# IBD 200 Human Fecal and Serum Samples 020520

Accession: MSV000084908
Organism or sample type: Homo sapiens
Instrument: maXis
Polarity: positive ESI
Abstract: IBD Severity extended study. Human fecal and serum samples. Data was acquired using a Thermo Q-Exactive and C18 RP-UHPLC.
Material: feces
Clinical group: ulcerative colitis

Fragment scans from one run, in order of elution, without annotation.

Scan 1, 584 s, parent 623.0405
226.9500:8 331.9552:13 351.9644:6 393.9705:18 413.9783:13 415.9654:8 455.9859:14 457.9848:14 475.9904:24 477.9896:35 540.0058:90 541.0031:8 558.0154:26 623.0319:100

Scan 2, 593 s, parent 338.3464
69.0699:71 81.0696:36 83.0856:100 93.0702:48 95.0852:63 97.0651:39 97.1017:57 100.0757:36 107.0864:48 111.0807:41 114.0910:30 121.1014:53 135.1175:41 149.1317:29

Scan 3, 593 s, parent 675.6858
83.0855:6 111.1163:6 135.1159:10 137.1352:5 197.0738:7 200.9532:12 237.1090:7 237.1484:6 303.3045:17 321.3141:30 322.3196:10 338.3419:100 339.3459:23 673.5250:6

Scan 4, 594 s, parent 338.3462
69.0700:94 79.0544:37 81.0701:48 83.0853:100 93.0697:55 95.0857:67 97.0650:56 97.1011:73 100.0761:55 107.0854:57 109.1009:35 111.0803:35 121.1010:51 135.1170:49

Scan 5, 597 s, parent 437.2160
83.0628:13 123.0416:40 162.9978:14 177.0871:13 179.0690:20 184.8897:100 193.0845:15 195.1018:13 209.0793:25 237.1059:31 252.8767:26 265.1087:13 435.1963:18 435.2288:32

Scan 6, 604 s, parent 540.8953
123.0400:13 137.0545:10 163.0757:10 181.0778:11 200.9525:100 237.1062:10 239.0885:12 251.1266:9 253.1069:9 255.1214:11 295.1497:13 336.9282:15 538.2685:13 539.2873:23

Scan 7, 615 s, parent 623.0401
90.9760:9 237.1109:9 295.1516:8 393.9741:7 413.9804:7 415.9735:11 455.9914:13 475.9933:16 477.9878:19 540.0058:71 541.0221:7 558.0203:23 621.3976:6 623.0348:100

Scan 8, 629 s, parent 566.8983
123.0411:13 137.0573:6 158.9675:18 181.0851:10 197.0776:6 209.0796:8 225.0711:7 226.9524:100 237.1142:6 294.9347:10 298.9691:7 362.9283:17 437.2191:11 565.2851:8

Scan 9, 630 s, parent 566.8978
123.0405:7 158.9629:13 181.0848:9 193.0875:11 200.9553:7 226.9518:100 285.1369:5 294.9459:9 307.1109:5 309.1668:6 451.2047:7 563.4481:8 565.2972:8 565.3331:11

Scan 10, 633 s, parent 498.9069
90.9764:28 137.0580:10 158.9652:50 181.0834:15 195.1019:6 226.9525:100 227.9534:7 237.1101:10 251.1251:8 253.1060:9 267.1248:6 367.1732:7 369.1896:11 497.2348:16

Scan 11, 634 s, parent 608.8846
123.0417:7 179.0683:9 193.0847:11 195.1013:8 197.0755:13 200.9518:100 226.9482:21 237.1123:15 251.1266:9 311.1423:11 336.9291:16 365.2006:9 605.4155:11 607.3310:9

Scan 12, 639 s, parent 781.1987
122.0685:29 123.0831:35 158.9635:32 200.9523:95 216.9250:58 225.0712:30 226.9551:100 237.1122:47 323.1385:30 339.1439:36 356.0698:34 362.9294:30 437.1970:33 779.4916:51

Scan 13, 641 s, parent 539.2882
90.9758:11 123.0425:24 158.9636:9 179.0659:11 195.0995:21 200.9524:100 235.1375:8 237.1134:17 247.1296:10 277.1416:10 311.1465:8 311.2968:9 351.1808:19 537.2562:18

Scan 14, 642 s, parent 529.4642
90.9768:18 123.0442:8 139.0741:9 158.9638:24 181.0849:9 193.0821:7 200.9540:30 209.0793:7 223.0903:10 226.9540:8 279.1218:6 473.3934:7 527.4388:10 529.4579:100

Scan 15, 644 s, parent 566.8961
90.9769:29 123.0407:11 158.9634:54 162.9977:11 177.0904:7 181.0861:6 197.0777:10 209.0835:7 226.9504:100 279.1585:7 295.1491:13 351.1841:10 417.2304:7 565.3413:11

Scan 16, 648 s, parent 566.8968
90.9776:33 123.0418:19 158.9643:64 191.0650:8 193.0824:9 195.1006:9 197.0800:8 209.0786:19 226.9520:100 237.1076:21 251.1257:10 281.1331:7 295.1539:9 565.3149:7

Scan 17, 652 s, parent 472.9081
64.9781:21 123.0442:15 158.9655:7 181.0824:8 200.9523:100 209.0780:12 209.1097:7 237.1096:8 265.1075:7 305.1332:7 339.1410:7 407.2021:8 471.2208:13 471.3318:16

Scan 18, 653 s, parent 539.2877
123.0427:31 163.0722:10 181.0802:10 193.0832:9 197.0821:12 200.9521:100 221.0830:9 226.9510:16 277.1443:9 282.2812:50 283.2838:10 293.1350:12 311.2953:10 537.2706:14

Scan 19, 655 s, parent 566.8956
90.9768:71 123.0421:25 137.0557:7 138.0662:7 158.9642:100 197.0797:9 200.9532:8 209.0826:10 226.9515:100 235.1323:13 237.1093:12 252.1275:8 291.1211:9 507.2825:9

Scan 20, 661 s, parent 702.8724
90.9770:10 123.0422:6 137.0579:8 158.9618:10 197.0763:10 226.9510:100 267.1256:6 341.1605:5 362.9260:12 381.1871:5 641.5450:5 699.6385:5 699.9713:5 701.3391:6

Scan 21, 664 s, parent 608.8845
90.9765:14 123.0423:20 158.9639:10 179.0638:6 198.0807:5 200.9514:100 237.1124:15 251.1217:7 253.1065:8 267.1211:9 307.1483:7 319.2356:5 323.1489:9 336.9248:19

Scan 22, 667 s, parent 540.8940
90.9759:8 123.0409:18 132.9873:12 137.0570:9 181.0834:18 200.9515:100 209.0769:10 226.9509:16 237.1103:14 252.8792:12 256.2650:9 266.9809:8 282.2785:12 293.1707:7

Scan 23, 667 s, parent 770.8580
90.9763:13 123.0416:11 132.9867:10 158.9635:18 200.9499:11 221.1149:8 226.9514:100 237.1075:13 294.9440:14 349.1581:8 362.9243:32 423.1957:11 430.9158:28 767.5906:7

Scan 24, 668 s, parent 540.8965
123.0413:23 177.0881:7 195.0975:7 200.9528:100 211.0928:11 221.0816:7 223.0935:7 226.9549:14 237.1106:11 239.1326:7 251.1260:12 253.1055:8 256.2604:8 295.1534:10

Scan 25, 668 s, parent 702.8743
90.9744:9 158.9635:25 216.9236:10 226.9518:100 227.9558:5 294.9376:6 362.9253:22 430.9113:9 641.5566:5 699.4327:6 699.4828:7 700.4277:5 700.5906:6 701.3607:6

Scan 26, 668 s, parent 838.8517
90.9773:10 123.0416:20 181.0803:9 197.0769:8 211.1058:8 226.9500:100 237.1124:9 295.1508:8 311.1482:8 362.9273:46 404.9173:9 430.9123:56 431.9004:9 566.8871:13

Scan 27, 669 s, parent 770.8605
123.0420:8 158.9642:15 181.0873:8 191.0668:8 195.0983:10 197.0786:7 200.9499:15 226.9507:100 227.9538:7 237.1097:7 309.1686:7 362.9229:21 430.9176:11 498.9000:6

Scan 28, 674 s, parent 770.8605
123.0428:11 158.9632:16 181.0844:9 195.0988:8 216.9236:18 226.9520:100 237.1101:9 294.9419:11 311.1433:12 362.9252:43 397.2260:7 425.2195:8 430.9128:21 767.4095:15

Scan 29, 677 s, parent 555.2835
80.9477:19 90.9761:45 123.0415:51 137.0577:18 158.9640:62 181.0839:18 197.0791:18 200.9529:23 216.9228:69 218.9193:19 226.9519:100 237.1115:25 553.2731:37 555.2753:18

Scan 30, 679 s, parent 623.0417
90.9772:18 103.0133:13 123.0413:20 158.9642:39 200.9535:32 216.9236:35 226.9512:57 331.9488:13 393.9717:29 455.9872:25 475.9999:21 477.9868:22 540.0054:100 558.0077:16

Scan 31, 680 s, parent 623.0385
90.9764:24 123.0415:33 158.9630:36 193.0841:23 200.9546:28 216.9223:44 226.9512:42 237.1111:24 393.9705:23 475.9885:23 477.9912:26 540.0034:91 558.0175:21 623.0297:100

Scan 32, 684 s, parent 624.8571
90.9767:4 123.0408:2 200.9515:4 216.9247:5 226.9515:12 274.9311:2 413.9727:2 455.9896:2 477.9863:4 540.0026:15 558.0156:5 622.0281:100 623.0342:16

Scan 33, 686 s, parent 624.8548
123.0431:3 158.9623:3 200.9536:4 216.9230:5 226.9511:9 267.1194:3 295.1538:2 455.9851:2 477.9836:4 540.0067:11 622.0275:100 623.0322:16

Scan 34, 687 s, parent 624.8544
158.9614:4 197.0777:3 216.9221:8 226.9505:12 235.1302:3 293.1308:2 393.9673:2 455.9863:3 475.9965:2 477.9901:3 540.0071:14 558.0175:6 622.0273:100 623.0326:14

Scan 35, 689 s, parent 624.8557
90.9780:2 158.9603:2 200.9511:5 209.0782:2 216.9226:8 226.9516:13 235.1334:2 455.9876:2 475.9936:3 477.9939:4 540.0052:12 558.0181:2 622.0269:100 623.0314:15

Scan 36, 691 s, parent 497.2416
90.9770:78 123.0411:30 137.0556:11 158.9639:100 159.9664:8 181.0881:11 183.0673:11 195.0997:10 223.0955:16 226.9530:48 237.1093:22 251.0892:10 318.7911:13 495.2580:12

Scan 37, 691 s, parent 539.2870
64.9755:14 90.9786:13 158.9637:12 179.0698:17 189.0519:10 200.9521:100 209.0777:12 223.0938:12 237.1107:10 251.1253:12 281.2991:10 284.2940:12 311.2983:19 537.2571:20

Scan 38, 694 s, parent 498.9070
90.9774:48 121.0624:6 123.0439:8 158.9644:100 162.9982:8 179.1025:8 181.0851:8 193.0869:7 195.0602:10 223.0966:7 226.9508:34 230.9822:9 251.1303:8 309.1597:7

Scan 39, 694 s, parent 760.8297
158.9641:15 200.9543:10 216.9207:24 226.9515:100 237.1098:11 238.9883:8 352.8983:30 354.8937:8 362.9213:8 420.8792:17 422.8865:14 430.9088:10 489.2305:7 697.6598:8

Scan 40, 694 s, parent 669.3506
90.9760:9 123.0414:13 137.0590:8 158.9628:19 177.0939:7 200.9539:19 209.0813:11 223.0950:7 226.9536:100 309.1303:8 323.1463:8 362.9213:9 365.1566:8 667.3989:8

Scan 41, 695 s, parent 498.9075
90.9757:18 123.0414:8 125.0203:5 158.9640:41 177.0862:4 193.0838:5 195.0943:3 209.0808:5 226.9518:100 227.9518:3 252.8762:4 362.9266:5 425.2244:3 497.2374:6

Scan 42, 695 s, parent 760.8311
90.9771:9 123.0392:12 135.0399:7 158.9627:28 200.9536:17 216.9235:32 218.9170:7 226.9508:100 294.9384:10 295.1582:9 352.8990:26 362.9249:11 420.8831:31 422.8828:8

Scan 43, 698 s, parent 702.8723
90.9763:6 123.0415:5 158.9637:18 200.9506:5 211.0901:4 226.9507:100 227.9551:7 252.8739:4 294.9378:5 323.1432:4 362.9258:15 363.9246:4 430.9051:8 699.6067:4

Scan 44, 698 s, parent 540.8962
90.9762:8 137.0569:17 158.9640:17 195.1000:9 200.9524:100 203.0284:11 209.0806:13 210.0873:7 237.1067:11 251.1277:10 295.1544:7 311.1437:8 336.9299:9 480.2472:7

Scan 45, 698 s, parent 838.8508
90.9767:9 123.0405:11 158.9642:14 216.9225:10 226.9508:100 294.9371:24 327.1424:6 362.9273:72 363.9338:8 430.9125:98 431.9240:6 498.9049:8 504.8547:5 566.8846:13

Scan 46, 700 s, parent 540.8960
64.9787:11 90.9769:9 123.0413:19 137.0565:7 158.9643:12 179.0678:9 181.0848:21 193.0850:9 194.0897:12 200.9511:100 221.1118:7 223.0963:10 256.2623:14 311.2928:10

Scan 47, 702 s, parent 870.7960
90.9761:12 123.0411:11 137.0577:9 158.9645:17 200.9537:18 226.9516:100 294.9421:7 326.8969:11 336.9277:17 362.9268:26 394.8829:10 404.9155:7 430.9150:41 498.9016:9

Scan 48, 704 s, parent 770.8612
137.0549:5 158.9628:9 193.0825:6 200.9501:11 216.9320:7 223.0933:6 226.9515:100 237.1073:5 336.9327:7 362.9244:30 367.1729:5 430.9132:6 498.9000:6 767.6541:6

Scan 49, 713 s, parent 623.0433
123.0389:14 158.9635:33 179.0692:16 193.0837:11 200.9546:21 216.9232:26 226.9520:66 237.1074:15 353.9549:12 393.9665:12 475.9937:17 477.9911:38 540.0068:100 558.0099:23

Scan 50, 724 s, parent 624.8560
90.9769:2 158.9623:5 200.9495:3 216.9251:6 226.9508:7 227.9564:2 237.1095:2 325.1672:3 455.9935:3 477.9919:2 540.0017:13 558.0084:3 622.0283:100 623.0331:13

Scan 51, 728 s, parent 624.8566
123.0440:3 137.0592:2 158.9643:8 179.0697:2 200.9512:5 216.9232:4 221.1132:2 226.9513:17 455.9905:3 475.9950:2 477.9849:3 540.0087:11 622.0292:100 623.0337:16

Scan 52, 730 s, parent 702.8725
83.0591:4 90.9752:9 158.9644:24 195.0993:5 197.0779:11 200.9528:5 226.9519:100 227.9544:8 237.1124:5 294.9355:8 362.9272:18 430.9151:6 699.6392:5 700.6394:5

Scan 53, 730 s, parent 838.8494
123.0416:14 158.9638:22 195.0962:9 216.9239:14 226.9521:100 235.1265:7 294.9406:18 295.1498:7 362.9251:90 404.9146:8 430.9149:71 472.9015:8 498.9030:14 566.8905:20

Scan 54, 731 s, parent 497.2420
83.0608:9 90.9761:79 123.0409:19 137.0576:6 158.9638:100 163.0767:6 177.0875:6 179.0737:8 193.0816:7 226.9532:53 237.1110:9 253.1388:7 277.1357:6 295.1150:8

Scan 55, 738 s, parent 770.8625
90.9758:6 123.0431:8 158.9646:8 193.0820:6 195.1019:10 200.9498:5 226.9528:100 227.9531:8 294.9396:5 295.1562:5 311.1508:5 362.9269:38 430.9128:13 498.9012:4

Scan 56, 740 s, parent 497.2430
90.9762:100 123.0416:16 137.0569:6 158.9635:69 164.0782:5 179.0652:7 197.0788:9 221.1136:8 226.9523:68 237.1071:8 253.0997:12 295.1524:6 369.1844:6 495.2556:6

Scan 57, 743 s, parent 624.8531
90.9756:5 158.9641:10 200.9523:7 216.9225:9 226.9521:11 393.9701:4 455.9845:3 475.9974:4 477.9863:4 540.0039:17 540.9988:2 558.0093:4 622.0278:100 623.0303:21

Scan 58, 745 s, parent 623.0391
90.9770:23 158.9647:43 181.0848:24 193.0844:24 195.1012:18 200.9539:35 216.9233:62 226.9520:76 237.1089:25 393.9705:20 475.9915:25 477.9863:45 540.0038:100 558.0150:46

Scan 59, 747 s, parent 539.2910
64.9775:10 90.9764:7 123.0428:17 158.9630:9 179.0626:11 181.0830:8 193.0828:12 195.0991:9 200.9527:100 237.1098:15 256.2615:15 267.1175:7 349.1621:7 537.2584:18

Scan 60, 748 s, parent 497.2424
83.0596:6 90.9766:78 123.0417:16 137.0585:9 158.9637:100 163.0711:6 179.0696:6 191.0658:6 195.1033:6 197.0789:5 209.0772:6 226.9532:55 237.1112:9 251.1287:7

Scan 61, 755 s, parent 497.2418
90.9763:82 123.0429:11 137.0573:8 158.9633:100 159.9673:10 179.0688:6 181.0854:16 193.0827:6 205.0832:9 209.0785:11 226.9516:83 237.1113:9 253.1065:8 495.2510:12

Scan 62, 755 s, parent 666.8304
123.0411:11 158.9639:9 197.0781:10 226.9528:100 237.1114:8 295.1533:7 323.1500:9 336.9281:10 362.9278:16 394.8879:8 462.8716:7 663.4431:8 664.3386:7 665.3160:7

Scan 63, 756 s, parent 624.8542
90.9764:3 158.9642:10 200.9525:6 216.9239:6 226.9521:11 253.1051:3 293.1357:2 413.9816:3 414.9698:3 455.9899:3 540.0018:15 558.0157:2 622.0282:100 623.0281:16

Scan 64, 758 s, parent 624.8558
90.9763:4 123.0407:5 158.9637:7 200.9524:7 216.9218:7 218.9180:3 226.9508:13 237.1056:3 352.8972:2 413.9832:3 477.9850:5 540.0035:7 622.0275:100 623.0355:19

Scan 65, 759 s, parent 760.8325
90.9750:6 123.0441:7 158.9649:18 197.0796:7 216.9210:26 218.9176:12 226.9513:100 294.9420:7 336.9260:12 352.8979:21 354.8900:7 362.9258:21 420.8839:15 422.8824:12

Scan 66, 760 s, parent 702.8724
90.9770:9 123.0437:5 158.9644:21 179.0686:3 197.0799:4 200.9516:5 221.1146:5 226.9518:100 228.9571:3 294.9411:4 298.9772:3 323.1465:3 362.9248:16 430.9074:8

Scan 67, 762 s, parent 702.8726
90.9764:4 132.9860:3 137.0590:5 158.9629:17 193.0848:4 226.9514:100 227.9562:4 239.0894:3 251.1287:3 294.9371:4 327.1483:3 362.9269:19 430.9149:6 699.6385:3

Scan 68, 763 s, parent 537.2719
64.9770:9 123.0418:11 137.0581:12 177.0891:13 200.9517:100 235.0971:11 235.1294:11 237.1107:13 251.1241:9 256.2596:8 277.1423:12 293.1369:8 351.1776:9 535.2884:9

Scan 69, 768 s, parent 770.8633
90.9738:5 158.9637:21 197.0773:5 209.0764:6 221.1165:7 226.9518:100 294.9355:15 295.1122:8 311.1479:7 323.1367:5 336.9286:13 362.9276:35 430.9119:34 767.7035:6

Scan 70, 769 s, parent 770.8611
158.9639:13 197.0823:6 200.9491:8 216.9206:7 226.9509:100 228.9569:7 251.0900:6 251.1234:6 294.9401:13 336.9222:6 362.9279:21 365.1883:6 430.9148:21 498.9042:8

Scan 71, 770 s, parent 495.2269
90.9768:100 123.0413:29 137.0557:11 158.9640:92 164.0835:11 165.0529:10 181.0818:9 193.0859:12 209.0773:22 211.0982:9 226.9512:56 265.1088:11 291.1612:10 318.7964:15

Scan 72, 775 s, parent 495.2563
90.9770:64 123.0414:26 158.9641:100 195.0982:10 209.1160:7 226.9530:68 235.1292:13 242.8505:7 249.1080:8 251.1266:8 277.1391:8 279.1496:7 309.1699:7 493.2300:14

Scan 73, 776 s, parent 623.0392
123.0421:12 200.9564:13 216.9217:37 226.9511:100 253.1037:11 295.1477:10 311.1380:9 352.8981:23 404.9073:9 420.8900:28 540.0139:17 619.4186:11 621.3318:9 621.3804:14

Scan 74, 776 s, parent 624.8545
90.9763:3 158.9635:5 179.0689:2 216.9251:3 226.9520:9 477.9911:4 540.0051:10 558.0103:5 622.0293:100 623.0322:16

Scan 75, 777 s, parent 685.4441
90.9753:4 123.0412:6 158.9661:6 200.9517:6 216.9207:4 226.9537:18 245.0799:3 251.0885:3 323.1422:3 336.9261:3 377.1888:3 683.3497:5 683.6301:4 685.4370:100

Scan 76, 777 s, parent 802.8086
90.9758:13 158.9645:8 165.0536:9 200.9532:15 209.0800:10 211.0959:10 216.9227:13 226.9512:100 227.9554:10 267.1205:9 309.1705:9 336.9290:15 362.9248:25 430.9059:11

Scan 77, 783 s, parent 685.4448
90.9776:1 123.0412:2 158.9620:1 200.9543:2 205.0802:1 216.9234:3 218.9176:1 226.9501:6 233.1148:1 251.1334:1 309.1630:1 352.8992:1 683.6336:2 685.4355:100

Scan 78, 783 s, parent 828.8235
90.9756:8 158.9658:10 200.9495:10 216.9219:9 226.9507:100 277.1406:9 294.9449:9 352.9037:17 354.9016:10 362.9272:22 420.8846:30 422.8891:8 488.8734:8 556.8633:8

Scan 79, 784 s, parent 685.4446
90.9774:1 123.0406:2 158.9638:1 197.0800:1 200.9523:2 206.8960:1 216.9217:2 218.9189:1 223.1012:1 226.9510:5 339.1430:1 352.9000:1 683.3727:1 685.4362:100

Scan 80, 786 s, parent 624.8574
158.9651:5 200.9532:5 216.9228:7 218.9225:2 226.9512:16 336.9262:3 393.9666:2 413.9733:3 475.9956:3 477.9868:7 540.0041:11 558.0165:3 622.0294:100 623.0298:16

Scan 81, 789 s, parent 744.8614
83.0614:18 137.0561:5 158.9638:17 200.9522:100 226.9521:38 294.9364:5 336.9267:75 362.9208:5 404.9153:35 405.9221:6 472.8978:22 473.9099:7 514.8946:4 540.8853:5

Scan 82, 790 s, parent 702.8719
90.9763:7 158.9640:16 200.9542:2 226.9516:100 227.9549:3 294.9387:4 362.9246:17 430.9135:9 498.8979:2

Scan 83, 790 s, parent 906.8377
158.9635:12 226.9515:100 227.9569:5 294.9378:7 362.9252:73 363.9247:5 430.9139:90 431.9172:9 498.8982:44 499.8998:5 540.8903:5 566.8875:26 634.8727:13 702.8602:8

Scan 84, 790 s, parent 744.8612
83.0596:13 90.9764:6 158.9638:17 200.9525:100 216.9244:5 226.9507:35 268.9432:5 310.9282:5 336.9256:89 378.9095:7 404.9123:35 446.9004:4 472.9053:25 540.8847:8

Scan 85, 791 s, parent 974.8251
158.9662:10 226.9511:68 362.9269:54 363.9287:6 430.9117:100 431.9212:7 432.9336:6 498.9003:48 566.8886:47 567.9005:6 634.8734:24 702.8605:22 770.8576:13 838.8361:6

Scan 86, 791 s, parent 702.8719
90.9764:6 158.9639:15 200.9523:2 226.9514:100 227.9542:4 294.9367:3 362.9262:19 430.9148:8

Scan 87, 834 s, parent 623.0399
331.9538:9 333.9478:5 351.9612:7 393.9697:18 413.9761:11 415.9736:11 455.9872:16 457.9831:5 475.9951:20 477.9905:36 540.0059:98 541.0110:11 558.0147:28 623.0308:100

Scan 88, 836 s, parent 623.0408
331.9536:9 351.9601:7 393.9692:16 413.9799:11 415.9715:11 455.9879:17 475.9927:22 477.9892:37 478.9943:5 540.0052:100 541.0068:9 558.0174:40
